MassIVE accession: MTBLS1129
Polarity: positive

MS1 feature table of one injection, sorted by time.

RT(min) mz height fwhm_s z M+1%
7.73 354.282 6.7e3 3 1 28
7.74 415.235 8.5e3 3 1 24
7.78 492.344 5.4e3 4 - -
7.78 166.105 5.1e3 10 - -
7.78 510.354 5.2e4 3 1 24
7.79 708.488 1.3e4 60 - -
7.79 210.128 9.6e3 3 1 17
7.79 427.304 7.2e3 74 - -
7.80 574.383 2.9e4 3 1 26
7.80 552.401 6.0e4 3 1 25
7.80 512.501 2.7e4 3 1 34
7.80 104.107 7.4e3 6 - -
7.80 229.139 7.1e3 6 - -
7.80 584.475 6.8e3 3 1 27
7.81 331.263 2.9e4 3 1 21
7.81 375.226 2.0e4 3 - -
7.81 438.502 6.4e3 3 1 29
7.81 387.182 6.2e3 3 - -
7.82 744.566 9.9e3 5 - -
7.82 379.283 5.9e4 3 1 20
7.82 265.253 5.8e4 3 1 16
7.82 441.250 1.1e4 3 1 25
7.82 376.275 5.9e3 2 2 48
7.82 540.448 5.7e3 4 1 37
7.83 536.370 5.4e4 3 - -
7.83 558.352 2.1e4 4 - -
7.83 247.241 1.8e4 3 1 21
7.83 484.473 8.6e3 3 1 31
7.83 559.363 6.1e3 3 - -
7.84 626.396 5.3e3 10 1 24
7.84 199.188 9.3e3 60 - -
7.84 501.374 5.1e3 3 1 42
7.85 363.182 4.4e4 3 1 20
7.85 578.419 2.4e4 4 1 28
7.85 351.227 2.0e4 3 1 17
7.85 600.402 1.3e4 4 1 32
7.85 766.563 7.7e3 7 - -
7.85 494.317 9.5e3 28 - -
7.85 345.209 6.5e3 3 1 21
7.85 236.070 5.4e3 10 - -
7.85 136.022 5.2e3 10 - -
7.86 261.130 7.8e3 19 - -
7.87 90.508 4.4e4 25 - -
7.87 355.070 1.6e4 3 1 29
7.87 457.349 6.8e3 3 - -
7.87 372.101 5.5e3 3 - -
7.87 559.130 3.5e4 2 1 45
7.87 539.347 1.9e4 3 1 26
7.88 91.505 1.7e4 23 - -
7.88 744.571 9.4e3 8 - -
7.89 165.989 1.1e4 98 - -
7.89 142.988 6.0e3 25 - -
7.89 774.619 5.8e3 8 - -
7.89 359.238 5.8e3 13 1 25
7.90 229.139 8.3e3 10 - -
7.90 98.961 1.8e4 25 1 8
7.91 406.264 6.7e3 25 - -
7.91 100.511 5.3e3 25 - -
7.91 99.513 1.4e4 23 - -
7.91 186.981 6.2e3 25 - -
7.92 452.518 5.1e3 3 - -
7.92 621.439 1.2e4 71 - -
7.93 565.363 2.0e4 3 1 30
7.93 141.984 3.6e4 25 - -
7.93 184.986 1.6e4 24 - -
7.94 140.997 1.4e4 33 - -
7.94 143.959 9.5e3 24 - -
7.94 472.362 7.9e3 14 - -
7.94 100.957 7.6e3 24 - -
7.94 236.073 6.0e3 10 - -
7.94 328.320 5.5e3 3 1 20
7.96 533.386 1.3e4 76 - -
7.96 428.335 8.9e3 12 - -
7.96 893.555 7.3e3 21 1 51
7.96 865.524 5.7e3 21 - -
7.97 538.329 3.5e4 5 1 21
7.97 322.346 7.1e3 4 1 25
7.97 667.555 6.4e3 4 1 47
7.98 494.588 2.3e4 3 1 5
7.98 473.295 7.1e3 4 - -
7.98 166.105 6.6e3 22 - -
8.00 774.624 5.6e3 2 1 38
8.01 125.986 3.1e4 1 - -
8.01 332.336 1.7e4 2 - -
8.01 241.885 8.8e3 3 - -
8.01 393.209 8.1e3 2 - -
8.01 310.311 8.0e3 2 - -
8.01 280.098 7.7e3 6 - -
8.01 377.241 2.9e4 3 1 20
8.01 387.197 6.4e3 3 1 26
8.01 111.020 5.1e3 15 - -
8.02 542.358 6.0e4 4 1 23
8.02 496.371 2.6e4 6 1 25
8.02 389.198 2.5e4 3 1 19
8.02 518.355 1.4e4 5 1 25
8.02 564.339 1.0e4 4 - -
8.02 747.597 6.1e3 13 - -
8.02 760.863 1.5e4 27 1 7
8.02 744.588 9.8e3 6 - -
8.02 354.284 7.4e3 16 - -
8.02 562.417 6.9e3 3 1 35
8.02 882.490 5.6e3 24 - -
8.03 488.358 3.3e4 75 1 27
8.03 734.566 1.3e4 52 - -
8.03 422.299 7.0e3 6 - -
8.03 466.533 5.6e3 4 - -
8.04 540.534 2.6e4 3 1 32
8.04 538.424 2.2e4 3 1 28
8.04 665.464 8.1e3 62 - -
8.04 561.408 5.2e3 9 - -
8.05 261.130 8.0e3 6 - -
8.06 560.405 1.5e4 6 - -
8.07 882.490 5.6e3 11 1 68
8.08 564.437 1.3e4 4 1 33
8.09 395.221 3.4e4 3 1 22
8.09 586.421 1.5e4 6 1 34
8.09 372.291 6.2e3 6 1 21
8.09 393.221 6.1e3 3 1 20
8.09 867.539 2.2e4 34 1 42
8.09 538.341 1.3e4 11 - -
8.09 893.554 8.3e3 15 - -
8.09 236.070 7.3e3 9 - -
8.12 546.391 2.3e4 4 1 29
8.13 568.372 1.4e4 4 1 35
8.14 405.261 3.7e4 73 - -
8.14 380.209 2.1e4 4 1 22
8.14 339.183 1.5e4 4 1 20
8.14 301.076 1.1e4 12 1 19
8.14 339.288 1.0e4 9 - -
8.14 582.369 9.9e3 14 1 20
8.14 793.547 7.8e3 4 - -
8.14 236.073 7.7e3 3 - -
8.14 878.577 6.7e3 6 1 34
8.14 283.261 6.2e3 4 - -
8.14 764.541 5.4e3 3 1 27
8.14 850.552 6.1e4 4 1 35
8.14 493.312 5.1e4 52 1 23
8.14 449.288 4.9e4 64 1 22
8.14 766.568 3.9e4 3 1 35
8.14 495.246 3.5e4 3 1 22
8.14 834.592 3.1e4 3 - -
8.14 798.536 2.8e4 19 1 31
8.14 796.602 2.8e4 3 - -
8.14 794.587 2.6e4 3 - -
8.14 725.830 2.5e4 3 1 8
8.14 783.073 2.4e4 3 1 7
8.14 804.548 2.4e4 3 1 44
8.14 413.266 2.4e4 13 1 24
8.14 723.492 2.2e4 3 - -
8.14 808.867 2.0e4 3 - -
8.14 361.234 1.8e4 57 1 23
8.14 876.566 1.8e4 4 1 41
8.14 780.831 1.7e4 3 - -
8.14 681.576 1.6e4 3 1 47
8.14 848.535 1.4e4 6 1 40
8.14 724.515 1.4e4 22 - -
8.14 836.608 1.4e4 6 1 39
8.14 666.480 1.3e4 4 1 38
8.14 824.550 1.2e4 18 1 36
8.14 792.585 1.1e4 3 - -
8.14 793.557 9.8e3 3 - -
8.14 783.212 9.5e3 2 - -
8.14 790.558 9.4e3 4 1 47
8.14 816.579 8.9e3 3 1 35
8.14 483.244 8.8e3 3 1 19
8.14 797.618 8.4e3 4 - -
8.14 749.506 6.3e3 3 - -
8.14 818.597 6.2e3 3 - -
8.14 721.474 6.1e3 3 - -
8.14 729.569 5.8e3 5 - -
8.14 838.622 5.7e3 4 - -
8.14 830.558 5.5e3 3 1 33
8.15 537.340 4.4e4 19 - -
8.15 265.253 3.9e4 4 1 21
8.15 473.264 2.6e4 8 1 25
8.15 625.390 2.1e4 37 1 34
8.15 741.530 1.1e4 19 - -
8.15 835.658 1.1e4 6 - -
8.15 740.552 1.0e4 3 - -
8.15 327.225 7.6e3 3 - -
8.15 713.442 6.3e3 39 1 37
8.15 822.634 6.2e3 6 1 43
8.15 461.265 6.1e3 10 - -
8.15 337.104 5.8e3 37 - -
8.15 581.366 3.5e4 12 - -
8.15 651.564 1.1e4 3 1 42
8.15 433.270 9.9e3 13 1 26
8.15 378.209 7.9e3 4 1 27
8.15 385.235 7.7e3 3 1 21
8.15 830.568 5.2e3 3 1 36
8.18 719.625 5.4e3 4 1 48
8.19 512.502 6.9e3 5 1 35
8.20 365.302 6.4e3 3 - -
8.20 136.021 6.2e3 162 - -
8.20 357.137 8.4e3 77 - -
8.20 590.450 6.4e3 5 1 35
8.21 359.240 8.1e3 58 - -
8.22 351.287 5.1e3 3 - -
8.22 284.295 3.8e4 4 1 17
8.22 194.153 1.9e4 162 - -
